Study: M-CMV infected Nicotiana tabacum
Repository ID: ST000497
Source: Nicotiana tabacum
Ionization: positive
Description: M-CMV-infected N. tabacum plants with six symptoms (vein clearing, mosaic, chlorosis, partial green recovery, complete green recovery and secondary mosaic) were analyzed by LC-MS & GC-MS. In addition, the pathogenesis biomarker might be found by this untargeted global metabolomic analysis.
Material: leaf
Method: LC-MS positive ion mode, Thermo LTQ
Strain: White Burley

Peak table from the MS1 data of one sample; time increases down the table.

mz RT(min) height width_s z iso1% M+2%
724.0 4.97 1.8e4 4 - - -
544.5 4.97 1.8e4 1 - - -
708.4 4.97 1.7e4 3 - - -
691.6 4.97 1.7e4 4 1 64 -
673.4 4.97 1.5e4 4 - - -
737.4 4.97 1.4e4 2 - - -
999.8 4.97 1.4e4 3 - - -
714.8 4.97 1.3e4 5 - - -
440.4 4.97 1.2e4 11 - - -
749.4 4.97 1.2e4 10 - - -
408.5 4.97 1.1e4 21 - - -
313.3 4.97 6.1e4 3 - - -
529.6 4.97 4.6e4 4 1 52 -
434.5 4.97 3.6e4 2 1 42 -
412.5 4.97 3.2e4 2 - - -
256.4 4.97 2.0e4 2 - - -
462.3 4.97 2.0e4 3 - - -
905.8 4.97 2.0e4 2 - - -
421.4 4.97 2.0e4 3 - - -
401.4 4.97 1.8e4 10 - - -
524.4 4.97 1.7e4 8 - - -
592.8 4.97 1.4e4 3 - - -
699.4 4.97 1.4e4 4 - - -
697.1 4.97 1.3e4 4 - - -
653.7 4.97 1.3e4 5 - - -
881.9 4.97 1.3e4 6 - - -
431.4 4.97 1.3e4 8 - - -
468.4 4.97 1.2e4 4 - - -
598.2 4.97 1.1e4 3 - - -
665.5 4.97 1.1e4 7 - - -
588.3 4.98 4.0e4 3 - - -
593.6 4.98 3.9e4 3 - - -
525.5 4.98 2.4e4 5 - - -
906.7 4.98 2.3e4 4 - - -
888.5 4.98 2.3e4 3 - - -
242.3 4.98 1.5e4 3 - - -
721.6 4.98 1.4e4 5 - - -
645.6 4.98 1.4e4 6 - - -
248.3 4.98 1.3e4 9 - - -
616.5 4.98 1.2e4 2 - - -
689.0 4.98 1.2e4 6 - - -
622.4 4.98 1.1e4 6 - - -
680.0 4.98 1.1e4 5 - - -
380.3 4.98 1.1e4 8 - - -
86.4 4.99 4.1e4 2 - - -
359.4 4.99 3.1e4 3 - - -
857.8 4.99 2.9e4 2 - - -
569.5 4.99 2.3e4 4 - - -
618.6 4.99 1.5e4 9 - - -
587.5 4.99 1.2e4 7 - - -
582.5 4.99 1.1e4 8 - - -
300.3 4.99 3.0e4 6 - - -
570.5 4.99 1.6e4 16 - - -
587.1 4.99 1.4e4 6 - - -
564.4 4.99 1.3e4 6 - - -
747.8 4.99 1.3e4 4 - - -
553.4 4.99 1.3e4 7 - - -
298.3 5.00 3.5e4 2 - - -
501.5 5.00 2.2e4 6 - - -
320.4 5.00 1.9e4 4 - - -
790.1 5.00 1.9e4 5 - - -
505.6 5.00 1.8e4 10 - - -
575.3 5.00 1.5e4 5 - - -
194.4 5.00 1.5e4 4 - - -
668.6 5.00 1.3e4 8 - - -
560.6 5.00 1.3e4 6 - - -
903.8 5.00 1.3e4 4 - - -
755.7 5.00 1.1e4 7 - - -
611.5 5.01 2.0e4 6 - - -
613.5 5.01 1.6e4 11 - - -
461.5 5.01 1.6e4 5 - - -
467.4 5.01 1.5e4 5 - - -
519.6 5.01 1.5e4 9 - - -
745.7 5.01 1.3e4 6 - - -
322.2 5.02 2.9e4 3 - - -
105.2 5.02 2.8e4 7 - - -
266.2 5.02 2.7e4 3 - - -
456.4 5.02 2.4e4 2 - - -
364.4 5.02 1.8e4 9 - - -
323.3 5.02 3.2e4 5 - - -
271.4 5.02 2.5e4 3 - - -
882.9 5.02 1.5e4 3 - - -
964.9 5.02 1.2e4 5 - - -
355.5 5.03 5.4e4 5 - - -
244.2 5.03 4.1e4 2 - - -
365.4 5.03 2.5e4 9 - - -
860.8 5.03 2.2e4 2 1 66 -
974.7 5.03 2.0e4 2 - - -
810.1 5.03 2.0e4 2 - - -
689.6 5.03 1.6e4 12 - - -
816.7 5.03 1.6e4 8 1 51 -
122.2 5.03 1.5e4 13 - - -
835.8 5.03 1.5e4 4 - - -
480.3 5.03 1.5e4 5 - - -
768.6 5.03 1.5e4 8 - - -
531.6 5.03 1.4e4 7 - - -
815.7 5.03 1.4e4 7 - - -
688.6 5.03 1.3e4 2 - - -
549.5 5.03 1.2e4 3 - - -
718.5 5.03 1.1e4 6 - - -
251.2 5.04 5.3e4 2 - - -
386.3 5.04 3.7e4 2 - - -
362.4 5.04 3.5e4 4 - - -
864.3 5.04 3.2e4 3 - - -
886.5 5.04 2.2e4 4 - - -
669.5 5.04 2.2e4 3 1 58 -
828.7 5.04 1.8e4 2 - - -
232.2 5.04 1.7e4 18 - - -
840.7 5.04 1.5e4 4 - - -
760.6 5.04 1.4e4 3 - - -
574.6 5.04 1.4e4 4 - - -
785.7 5.04 1.4e4 4 - - -
233.3 5.04 1.4e4 8 - - -
551.4 5.04 1.3e4 6 - - -
826.8 5.04 1.3e4 3 - - -
414.4 5.04 1.2e4 14 - - -
758.6 5.04 1.2e4 3 - - -
451.5 5.04 1.1e4 9 - - -
241.2 5.04 1.1e4 16 - - -
808.1 5.04 1.1e4 3 - - -
389.4 5.04 5.0e4 2 - - -
334.4 5.04 4.8e4 2 - - -
360.3 5.04 3.8e4 2 - - -
425.2 5.04 3.1e4 3 - - -
383.5 5.04 2.1e4 10 - - -
314.4 5.04 2.1e4 2 - - -
706.5 5.04 2.1e4 2 1 58 -
537.7 5.04 1.6e4 4 - - -
759.7 5.04 1.6e4 2 - - -
500.6 5.04 1.5e4 4 - - -
609.5 5.04 1.2e4 5 - - -
438.5 5.04 1.2e4 5 - - -
634.5 5.04 1.1e4 5 - - -
349.3 5.05 6.0e4 2 - - -
812.8 5.05 4.9e4 2 1 48 -
298.5 5.05 3.9e4 2 - - -
447.4 5.05 2.3e4 3 - - -
463.6 5.05 2.2e4 5 - - -
969.2 5.05 1.9e4 2 - - -
545.5 5.05 1.7e4 10 - - -
457.5 5.05 1.7e4 7 - - -
610.5 5.05 1.3e4 14 - - -
859.7 5.05 1.3e4 5 - - -
802.6 5.05 1.2e4 3 - - -
571.6 5.05 1.2e4 12 - - -
520.4 5.05 1.2e4 5 - - -
541.6 5.05 1.2e4 6 - - -
696.5 5.05 1.1e4 5 - - -
770.7 5.05 1.1e4 8 - - -
712.5 5.05 1.1e4 5 - - -
738.7 5.05 1.1e4 4 - - -
494.5 5.05 1.1e4 5 - - -
991.6 5.06 5.0e4 4 - - -
814.8 5.06 3.4e4 3 - - -
996.4 5.06 3.3e4 3 - - -
327.4 5.06 3.3e4 4 - - -
818.8 5.06 2.6e4 4 - - -
792.8 5.06 1.9e4 3 - - -
560.4 5.06 1.6e4 4 - - -
671.4 5.06 1.4e4 8 - - -
665.5 5.06 1.4e4 5 - - -
863.7 5.06 1.3e4 8 - - -
954.1 5.06 1.1e4 6 - - -
638.2 5.06 5.1e4 2 1 32 -
324.3 5.06 2.5e4 5 - - -
583.6 5.06 2.1e4 7 - - -
616.6 5.06 1.5e4 7 - - -
562.7 5.06 1.3e4 8 - - -
315.4 5.07 4.6e4 2 - - -
257.3 5.07 4.3e4 2 - - -
458.1 5.07 2.4e4 2 - - -
480.6 5.07 1.9e4 3 - - -
293.3 5.07 1.9e4 4 - - -
444.4 5.07 1.6e4 4 - - -
422.4 5.07 1.4e4 6 - - -
459.4 5.07 1.3e4 18 - - -
911.8 5.07 1.3e4 10 - - -
680.5 5.07 1.2e4 6 - - -
601.5 5.07 1.1e4 5 - - -
603.5 5.08 4.9e4 3 1 23 -
598.4 5.08 4.7e4 2 - - -
627.2 5.08 4.2e4 3 1 38 -
981.1 5.08 2.7e4 3 - - -
605.7 5.08 2.0e4 10 - - -
597.7 5.08 1.8e4 3 - - -
698.6 5.08 1.5e4 8 - - -
380.4 5.08 1.4e4 9 - - -
663.5 5.08 1.1e4 12 - - -
659.5 5.08 5.3e4 3 1 41 -
627.4 5.08 4.7e4 3 1 34 -
295.3 5.08 3.4e4 5 - - -
397.3 5.08 2.9e4 3 - - -
687.5 5.08 2.4e4 3 - - -
366.3 5.08 2.2e4 5 - - -
946.8 5.08 1.4e4 6 - - -
250.1 5.08 1.4e4 4 - - -
471.5 5.08 1.1e4 2 - - -
709.4 5.08 1.1e4 5 - - -
566.7 5.09 2.4e4 5 - - -
462.3 5.09 1.8e4 3 - - -
927.8 5.09 1.7e4 3 - - -
493.7 5.09 1.3e4 5 - - -
722.8 5.09 1.1e4 8 - - -
381.4 5.10 5.2e4 2 - - -
567.6 5.10 3.8e4 3 1 57 -
394.4 5.10 1.9e4 4 - - -
561.4 5.10 1.8e4 5 - - -
399.4 5.10 1.7e4 11 - - -
650.5 5.10 1.4e4 3 - - -
473.7 5.10 1.3e4 6 - - -
503.3 5.10 1.2e4 5 - - -
754.6 5.10 1.1e4 7 - - -
467.4 5.10 1.1e4 9 - - -
487.4 5.10 1.1e4 4 - - -
320.3 5.11 2.6e4 3 - - -
710.5 5.11 2.2e4 3 - - -
881.1 5.11 1.7e4 6 - - -
791.8 5.11 1.4e4 8 - - -
676.7 5.11 1.4e4 8 - - -
913.9 5.11 1.3e4 3 - - -
513.4 5.11 1.3e4 9 - - -
701.0 5.11 1.3e4 4 - - -
411.4 5.11 1.2e4 14 - - -
581.5 5.11 1.2e4 3 - - -
873.1 5.11 1.1e4 3 - - -
849.7 5.11 1.1e4 6 - - -
563.9 5.11 1.1e4 6 - - -
402.5 5.11 5.9e4 2 - - -
715.6 5.11 5.8e4 3 1 39 -
254.2 5.11 4.0e4 3 - - -
403.5 5.11 3.0e4 3 - - -
514.5 5.11 2.1e4 3 - - -
649.7 5.11 1.9e4 2 - - -
602.3 5.11 1.8e4 5 - - -
718.7 5.11 1.5e4 6 - - -
573.5 5.11 1.4e4 10 - - -
221.2 5.11 1.2e4 16 - - -
441.5 5.12 3.3e4 2 - - -
945.7 5.12 2.5e4 3 - - -
745.5 5.12 2.2e4 2 1 56 -
382.4 5.12 2.1e4 4 - - -
606.5 5.12 2.1e4 2 - - -
857.5 5.12 2.0e4 4 - - -
717.6 5.12 2.0e4 12 - - -
768.8 5.12 1.9e4 3 - - -
685.5 5.12 1.8e4 6 - - -
623.7 5.12 1.8e4 13 - - -
364.3 5.12 1.7e4 7 - - -
736.0 5.12 1.6e4 3 - - -
784.6 5.12 1.6e4 9 - - -
446.4 5.12 1.5e4 5 - - -
455.4 5.12 1.4e4 5 - - -
866.4 5.12 1.4e4 4 - - -
708.5 5.12 1.3e4 5 - - -
663.9 5.12 1.2e4 3 - - -
893.7 5.12 1.2e4 9 - - -
941.6 5.12 1.2e4 6 - - -
576.5 5.12 1.2e4 7 - - -
436.4 5.13 5.2e4 2 - - -
440.6 5.13 5.2e4 2 - - -
750.7 5.13 3.3e4 3 1 54 -
506.4 5.13 2.8e4 2 - - -
511.4 5.13 2.7e4 2 1 39 -
880.6 5.13 2.4e4 8 - - -
589.6 5.13 1.8e4 11 - - -
530.6 5.13 1.8e4 2 - - -
854.6 5.13 1.6e4 15 - - -
989.5 5.13 1.6e4 4 - - -
595.5 5.13 1.5e4 5 - - -
629.5 5.13 1.4e4 9 - - -
679.5 5.13 1.4e4 3 - - -
522.5 5.13 1.4e4 13 - - -
597.0 5.13 1.3e4 3 - - -
655.5 5.13 1.3e4 4 - - -
211.2 5.13 1.3e4 20 - - -
542.5 5.13 1.2e4 3 - - -
454.4 5.13 1.1e4 5 - - -
523.8 5.13 1.1e4 3 - - -
865.8 5.13 1.1e4 5 - - -
283.3 5.13 1.1e4 23 - - -
415.3 5.13 5.2e4 2 1 35 -
759.3 5.13 3.6e4 2 - - -
794.1 5.13 3.1e4 4 - - -
760.1 5.13 3.1e4 2 - - -
253.3 5.13 2.8e4 3 - - -
758.2 5.13 2.5e4 3 - - -
414.5 5.13 2.2e4 3 - - -
453.5 5.13 2.1e4 3 - - -
753.2 5.13 2.0e4 2 - - -
231.2 5.13 1.9e4 3 - - -
474.5 5.13 1.7e4 2 - - -
724.9 5.13 1.5e4 5 - - -
490.4 5.13 1.4e4 3 - - -
906.6 5.13 1.4e4 5 - - -
876.8 5.13 1.3e4 14 - - -
799.7 5.14 5.3e4 2 1 39 -
372.5 5.14 4.8e4 3 - - -
269.2 5.14 4.8e4 2 - - -
668.4 5.14 2.7e4 4 - - -
851.3 5.14 2.0e4 4 - - -
795.6 5.14 1.8e4 8 - - -
666.2 5.14 1.7e4 3 - - -
736.9 5.14 1.5e4 5 - - -
770.9 5.14 1.3e4 7 - - -
575.5 5.14 1.3e4 8 - - -
419.3 5.14 1.2e4 3 - - -
775.7 5.14 1.2e4 10 - - -
678.5 5.14 1.2e4 3 - - -
599.8 5.14 1.1e4 3 - - -
861.9 5.14 1.1e4 3 - - -
351.4 5.15 5.6e4 6 - - -
340.3 5.15 4.6e4 8 - - -
239.2 5.15 3.8e4 2 - - -
691.6 5.15 2.6e4 3 - - -
389.4 5.15 1.9e4 3 - - -
965.5 5.15 1.6e4 5 - - -
703.6 5.15 1.6e4 7 - - -
719.6 5.15 1.3e4 9 - - -
688.9 5.15 1.1e4 4 - - -
777.1 5.15 1.1e4 2 - - -
257.4 5.16 3.4e4 2 - - -
685.3 5.16 2.0e4 5 - - -
527.7 5.16 1.8e4 7 - - -
780.6 5.16 1.7e4 7 - - -
741.5 5.16 1.7e4 5 1 63 -
686.4 5.16 1.6e4 6 - - -
390.6 5.16 1.3e4 5 - - -
725.6 5.16 1.3e4 7 1 72 -
537.3 5.16 1.2e4 15 - - -
636.5 5.16 1.1e4 10 - - -
442.6 5.16 3.4e4 2 - - -
553.5 5.16 2.8e4 4 1 41 -
258.3 5.16 2.4e4 3 - - -
256.4 5.16 2.3e4 3 - - -
758.8 5.16 1.4e4 5 - - -
709.9 5.16 1.2e4 5 - - -
701.5 5.17 6.3e4 2 1 29 -
713.3 5.17 5.3e4 3 1 53 -
443.3 5.17 2.7e4 3 1 37 -
664.6 5.17 1.5e4 4 - - -
996.4 5.17 1.4e4 4 1 97 -
692.8 5.17 1.3e4 6 - - -
551.5 5.17 1.2e4 4 - - -
977.1 5.17 1.2e4 5 1 97 -
955.9 5.17 1.1e4 6 - - -
275.3 5.18 4.2e4 2 - - -
91.0 5.18 3.3e4 34 - - -
567.4 5.18 2.8e4 3 - - -
757.5 5.18 1.6e4 4 - - -
904.7 5.18 1.5e4 4 1 66 -
766.8 5.18 1.5e4 7 - - -
503.7 5.18 1.5e4 3 - - -
237.3 5.18 1.5e4 15 - - -
601.5 5.18 1.4e4 4 - - -
724.5 5.18 1.4e4 3 - - -
602.8 5.18 1.3e4 4 - - -
859.6 5.18 1.3e4 7 - - -
543.7 5.18 1.3e4 8 - - -
624.6 5.18 1.2e4 9 - - -
665.6 5.18 1.2e4 4 - - -
723.6 5.18 1.2e4 6 - - -
710.8 5.18 1.1e4 5 - - -
558.6 5.18 1.1e4 3 - - -
220.2 5.18 1.1e4 8 - - -
168.2 5.18 1.1e4 9 - - -
667.3 5.18 2.5e4 2 - - -
480.6 5.18 1.9e4 3 - - -
413.4 5.18 1.9e4 2 - - -
729.7 5.18 1.6e4 3 - - -
863.7 5.18 1.1e4 4 - - -
699.5 5.19 4.2e4 4 - - -
409.4 5.19 3.9e4 2 - - -
404.2 5.19 3.8e4 3 1 41 -
387.3 5.19 3.6e4 2 - - -
721.7 5.19 2.4e4 8 - - -
515.6 5.19 1.9e4 9 - - -
698.7 5.19 1.9e4 4 - - -
486.6 5.19 1.8e4 3 - - -
853.9 5.19 1.7e4 9 - - -
770.4 5.19 1.5e4 3 - - -
791.5 5.19 1.3e4 5 - - -
476.4 5.19 1.2e4 7 - - -
501.5 5.19 1.2e4 5 - - -
786.8 5.19 1.2e4 6 - - -
294.3 5.20 4.5e4 2 - - -
464.3 5.20 4.4e4 3 1 32 -
229.2 5.20 2.0e4 4 - - -
398.4 5.20 1.6e4 8 - - -
401.4 5.20 1.2e4 5 - - -
762.8 5.20 1.1e4 2 - - -
482.5 5.20 1.1e4 7 - - -
310.3 5.21 5.0e4 2 - - -
249.3 5.21 4.2e4 2 - - -
265.3 5.21 4.0e4 3 - - -
489.6 5.21 3.8e4 2 1 29 -
174.2 5.21 2.1e4 2 - - -
250.3 5.21 1.9e4 3 - - -
263.3 5.21 1.8e4 3 - - -
635.7 5.21 1.6e4 3 1 58 -
485.5 5.21 1.6e4 8 - - -
